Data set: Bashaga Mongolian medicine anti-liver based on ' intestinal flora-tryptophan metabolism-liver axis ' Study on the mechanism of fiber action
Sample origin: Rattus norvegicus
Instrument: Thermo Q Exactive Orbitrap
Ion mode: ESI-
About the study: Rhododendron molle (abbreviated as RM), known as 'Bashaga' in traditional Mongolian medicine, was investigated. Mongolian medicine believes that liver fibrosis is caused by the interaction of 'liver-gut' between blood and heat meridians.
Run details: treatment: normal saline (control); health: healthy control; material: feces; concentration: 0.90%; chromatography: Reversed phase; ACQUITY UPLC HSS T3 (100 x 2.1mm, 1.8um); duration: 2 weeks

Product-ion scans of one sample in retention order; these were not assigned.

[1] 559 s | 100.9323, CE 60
strong (>30%): 99.9245
medium (5-30%): 100.9246 100.9322
weak (<5%): 100.9597

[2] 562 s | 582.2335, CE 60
strong (>30%): 61.9868 125.8721
medium (5-30%): 111.0069 157.8615 167.0961 184.9017 250.2850 344.1205

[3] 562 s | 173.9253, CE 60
strong (>30%): 99.9246
medium (5-30%): 61.9867 88.9478 100.9729 104.1303 116.9271

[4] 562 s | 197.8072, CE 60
strong (>30%): 61.9869 162.8378
medium (5-30%): 85.1074 97.9298 114.9922 191.1792

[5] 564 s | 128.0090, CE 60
strong (>30%): 92.3432
medium (5-30%): 70.9925 73.8099 89.2747 99.9246

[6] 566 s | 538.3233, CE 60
strong (>30%): 61.9869
medium (5-30%): 78.9576 85.9070 254.0468 401.0488

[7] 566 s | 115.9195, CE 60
strong (>30%): 99.9244
medium (5-30%): 100.9245 115.9194
weak (<5%): 97.9302

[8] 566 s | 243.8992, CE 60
strong (>30%): 61.9870
weak (<5%): 89.9242 99.9246 115.0537 119.9223 130.8893 226.2738

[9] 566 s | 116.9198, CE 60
strong (>30%): 99.9244
medium (5-30%): 100.9246
weak (<5%): 101.9229

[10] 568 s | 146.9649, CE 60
strong (>30%): 61.9869
weak (<5%): 58.9575 87.9240

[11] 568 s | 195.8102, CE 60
strong (>30%): 160.8408
medium (5-30%): 59.5352 61.1593 63.4016 71.3970 177.9023

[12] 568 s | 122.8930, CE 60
strong (>30%): 61.0713 61.9870 64.9511 92.0900 94.0030

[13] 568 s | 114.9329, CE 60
strong (>30%): 99.9244
medium (5-30%): 97.9299
weak (<5%): 114.9328

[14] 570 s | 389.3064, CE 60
strong (>30%): 57.9277 58.3712 69.1792 69.8714 72.5969 73.5343 92.3396 92.3446 107.2569 126.9007 147.2144 223.2153 242.5569 281.6821

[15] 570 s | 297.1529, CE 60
strong (>30%): 119.0489 183.0111
medium (5-30%): 79.9558 99.9246 184.0141
weak (<5%): 53.9153

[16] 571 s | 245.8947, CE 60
strong (>30%): 61.9870
weak (<5%): 73.0143 80.7330 92.3443 102.6967

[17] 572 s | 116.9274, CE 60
strong (>30%): 99.9244
medium (5-30%): 100.9245 116.9272
weak (<5%): 101.9225

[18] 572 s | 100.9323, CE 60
strong (>30%): 99.9244
medium (5-30%): 100.9246 100.9322
weak (<5%): 100.9595

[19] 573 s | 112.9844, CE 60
strong (>30%): 97.9300
weak (<5%): 64.2660 72.4300 83.0553

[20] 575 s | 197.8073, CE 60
strong (>30%): 61.9868 162.8380
medium (5-30%): 97.9298 99.9246 160.8412

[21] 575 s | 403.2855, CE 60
strong (>30%): 121.0645 149.0592
medium (5-30%): 55.0241 61.9869 63.9572 77.9400 211.9069 336.1974

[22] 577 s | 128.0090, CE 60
strong (>30%): 92.3420
medium (5-30%): 50.7712 52.3637 58.4394 62.2523 66.9471 80.7624 114.6968

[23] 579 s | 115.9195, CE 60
strong (>30%): 99.9244
medium (5-30%): 115.9194
weak (<5%): 97.9300 100.9245

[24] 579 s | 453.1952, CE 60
strong (>30%): 99.9244 115.9194 116.9273
medium (5-30%): 78.9576 100.9322
weak (<5%): 71.0122 75.0166 100.9253 131.9185 320.7693 348.0224 440.2589

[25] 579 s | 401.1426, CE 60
strong (>30%): 99.9244 116.9272
medium (5-30%): 115.9195
weak (<5%): 54.0232 61.9869 100.9247 205.1956 341.0002

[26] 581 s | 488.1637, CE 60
strong (>30%): 61.7694 79.2587 79.6870 92.3429 99.9244 175.4879 433.1121 470.3127

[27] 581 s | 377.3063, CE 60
strong (>30%): 61.9867 99.9246 224.8108 343.9348 350.2215

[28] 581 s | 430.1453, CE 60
strong (>30%): 50.7967 68.9398 75.6267 92.3417 99.9244 128.7537 263.2832 273.3566

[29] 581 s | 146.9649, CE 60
strong (>30%): 61.9870
weak (<5%): 87.9238

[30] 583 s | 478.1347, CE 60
strong (>30%): 83.0569 96.9586 116.9283 125.8718 126.8796

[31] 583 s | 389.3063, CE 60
strong (>30%): 52.7410 52.9581 55.4282 57.8423 58.5483 67.6731 100.1818 129.3296 213.6315 244.6426 323.5202

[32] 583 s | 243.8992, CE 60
strong (>30%): 61.9870
weak (<5%): 62.8304 63.2684 65.4618 69.6500 92.3408 99.9246 135.3171 135.3988

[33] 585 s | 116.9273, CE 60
strong (>30%): 99.9244
medium (5-30%): 100.9245 116.9272
weak (<5%): 101.9229

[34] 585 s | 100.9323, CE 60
strong (>30%): 99.9244
medium (5-30%): 100.9245 100.9322
weak (<5%): 100.9596

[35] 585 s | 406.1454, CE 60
strong (>30%): 99.9243
medium (5-30%): 61.9384 147.9556 365.1399 403.7978

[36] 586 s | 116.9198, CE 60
strong (>30%): 99.9245
medium (5-30%): 100.9246
weak (<5%): 101.9228

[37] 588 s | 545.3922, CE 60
strong (>30%): 61.9870
weak (<5%): 53.0024 68.9463 99.9245 116.0603 215.8470 481.5357

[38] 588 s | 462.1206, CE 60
strong (>30%): 99.9245 116.9272
medium (5-30%): 80.9430 145.9177 184.8876 200.0349 218.0056 335.3596 393.0357 406.0225 418.1006

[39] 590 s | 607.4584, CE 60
strong (>30%): 145.8143 152.8666 185.1810 417.7050

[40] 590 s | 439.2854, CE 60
strong (>30%): 121.0642 149.0597
medium (5-30%): 51.9321 58.0889 78.9576 157.8086

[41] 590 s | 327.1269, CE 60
strong (>30%): 99.9244 116.9269
medium (5-30%): 57.0842 61.9868 155.1615

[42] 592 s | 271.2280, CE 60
strong (>30%): 55.2213 58.2980 58.8476 92.3399 111.9645 138.5794 271.2272

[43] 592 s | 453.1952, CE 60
strong (>30%): 78.9575 99.9243 115.9194
medium (5-30%): 61.9868 100.9322 116.9276 123.0664 146.9361 253.2201 427.7690

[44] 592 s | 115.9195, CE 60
strong (>30%): 99.9245
medium (5-30%): 100.9246 115.9195

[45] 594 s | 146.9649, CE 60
strong (>30%): 61.9869
weak (<5%): 58.9575 87.9238

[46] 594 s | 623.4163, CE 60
strong (>30%): 59.0124 75.0073 112.1468 149.0595 163.0753 163.8403 391.8991

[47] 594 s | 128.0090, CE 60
strong (>30%): 92.3435
medium (5-30%): 53.0747 61.6915 75.7422 79.6704 95.8412 96.2316 99.9246

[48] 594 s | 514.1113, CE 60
strong (>30%): 70.0112 74.0538 109.1236 125.8724 253.0176

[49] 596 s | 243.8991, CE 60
strong (>30%): 61.9869
weak (<5%): 70.0284 99.9244 119.9223 239.8060

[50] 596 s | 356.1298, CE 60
strong (>30%): 99.9243
medium (5-30%): 61.9869 100.9245 146.8216 239.0422 351.8496

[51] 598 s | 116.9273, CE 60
strong (>30%): 99.9244
medium (5-30%): 100.9245 116.9271
weak (<5%): 101.9228

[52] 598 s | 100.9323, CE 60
strong (>30%): 99.9244
medium (5-30%): 100.9245 100.9322
weak (<5%): 100.9595

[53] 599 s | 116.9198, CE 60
strong (>30%): 99.9244
medium (5-30%): 100.9245
weak (<5%): 101.9227

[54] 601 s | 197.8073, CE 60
strong (>30%): 61.9870
medium (5-30%): 79.9057 97.9299 99.9246 158.9638 162.8377

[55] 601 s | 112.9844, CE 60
strong (>30%): 97.9299
weak (<5%): 63.6470 72.6685 92.3427 104.5201 107.2002 110.6187

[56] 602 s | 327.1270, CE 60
strong (>30%): 99.9243 116.9271
medium (5-30%): 67.9214 94.1023

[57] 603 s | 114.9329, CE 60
strong (>30%): 99.9244
medium (5-30%): 97.9300
weak (<5%): 114.9327

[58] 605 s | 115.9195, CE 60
strong (>30%): 99.9244
medium (5-30%): 100.9245 115.9194

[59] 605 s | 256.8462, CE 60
strong (>30%): 99.9244 116.9272
medium (5-30%): 100.9248 198.2302

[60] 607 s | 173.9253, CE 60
strong (>30%): 99.9243
medium (5-30%): 61.9868 95.1232 116.9268

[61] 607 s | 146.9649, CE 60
strong (>30%): 61.9869
weak (<5%): 87.9240

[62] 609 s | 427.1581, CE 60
strong (>30%): 99.9244 115.9194 116.9272
medium (5-30%): 100.9322
weak (<5%): 61.9867 72.9918 100.9251 271.0398 350.9360

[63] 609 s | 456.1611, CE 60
strong (>30%): 99.9245
medium (5-30%): 59.0179 61.9868 67.0055 185.7963 250.1066 317.3013

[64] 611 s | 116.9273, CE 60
strong (>30%): 99.9244
medium (5-30%): 100.9245 116.9272
weak (<5%): 101.9226

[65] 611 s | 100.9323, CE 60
strong (>30%): 99.9244
medium (5-30%): 100.9246 100.9322
weak (<5%): 100.9595

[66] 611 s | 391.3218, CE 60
strong (>30%): 61.9871 81.0330 99.9238 130.0537 280.3515 355.0047 391.3229

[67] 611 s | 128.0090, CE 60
strong (>30%): 50.4966 74.7089 79.7824 82.9537 83.5087 99.9243 114.5450

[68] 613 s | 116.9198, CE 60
strong (>30%): 99.9244
medium (5-30%): 100.9245
weak (<5%): 101.9230

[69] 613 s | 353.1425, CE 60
strong (>30%): 99.9244 116.9273
medium (5-30%): 100.9321 115.9194
weak (<5%): 100.9250 117.9275

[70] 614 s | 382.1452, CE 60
strong (>30%): 99.9245
medium (5-30%): 76.3979 85.4562 92.3391 92.3443 140.4924 146.3819 204.3946

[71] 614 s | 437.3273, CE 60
strong (>30%): 99.9246 116.9272
medium (5-30%): 61.9870 127.1141 155.8090 158.8100 352.9289 421.1077

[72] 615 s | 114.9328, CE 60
strong (>30%): 99.9245
medium (5-30%): 97.9300
weak (<5%): 114.9328

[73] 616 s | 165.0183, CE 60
strong (>30%): 57.7201 61.1963 61.9868 66.4298 71.6789 74.2293 80.6277 89.9245 92.3408 134.3372 135.9710

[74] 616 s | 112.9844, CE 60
strong (>30%): 97.9299
weak (<5%): 54.4425

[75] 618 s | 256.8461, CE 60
strong (>30%): 99.9245 116.9272
weak (<5%): 100.9241 103.9045 140.8575 215.2194

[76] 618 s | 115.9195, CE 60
strong (>30%): 99.9245
medium (5-30%): 100.9246 115.9195
weak (<5%): 97.9300

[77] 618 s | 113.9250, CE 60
strong (>30%): 97.9300
medium (5-30%): 113.9249

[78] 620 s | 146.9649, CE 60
strong (>30%): 61.9869
weak (<5%): 87.9240

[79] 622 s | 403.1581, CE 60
strong (>30%): 99.9244 116.9272
medium (5-30%): 100.9246 115.9194
weak (<5%): 100.9323 117.9273

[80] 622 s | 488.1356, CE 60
strong (>30%): 99.9244 116.9274
medium (5-30%): 61.9868 115.9194
weak (<5%): 94.0907 100.9249 100.9321 124.8716 214.0676 237.8479 334.9569

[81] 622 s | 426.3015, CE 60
strong (>30%): 99.9247 116.9271
medium (5-30%): 215.0816 235.1361

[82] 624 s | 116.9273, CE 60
strong (>30%): 99.9244
medium (5-30%): 100.9245 116.9271
weak (<5%): 101.9228

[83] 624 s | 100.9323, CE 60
strong (>30%): 99.9244
medium (5-30%): 100.9246 100.9322
weak (<5%): 100.9594

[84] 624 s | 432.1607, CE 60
strong (>30%): 92.3401 99.9244
medium (5-30%): 51.1487 68.6956 72.6404 91.7587 97.6371 233.5602 279.4802 288.1914

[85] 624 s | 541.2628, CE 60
strong (>30%): 99.9245 115.9195
medium (5-30%): 58.9837 61.9868 73.0377 86.9511 100.9324 116.9274 225.0278 232.1415 258.7358 373.2906 468.0540 511.4839

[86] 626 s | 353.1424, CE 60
strong (>30%): 99.9242 116.9271
medium (5-30%): 77.0315 84.9197

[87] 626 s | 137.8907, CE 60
strong (>30%): 93.0331 99.9245 100.9245
medium (5-30%): 101.9226 137.8906

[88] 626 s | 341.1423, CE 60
strong (>30%): 99.9244 116.9272
medium (5-30%): 100.9320 115.9194 117.9272
weak (<5%): 61.9869 84.9372 100.9244 163.1117

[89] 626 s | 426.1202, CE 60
strong (>30%): 99.9244 116.9273
medium (5-30%): 61.9868 115.9192
weak (<5%): 56.9988 69.0877 69.9839 85.9848 87.0440 100.9323 117.9274 163.8082 239.1663 407.3347

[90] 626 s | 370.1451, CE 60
strong (>30%): 99.9243
medium (5-30%): 61.9869 100.9244 303.7982

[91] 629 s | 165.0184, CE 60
strong (>30%): 50.0728 61.9869 89.9243 126.0414
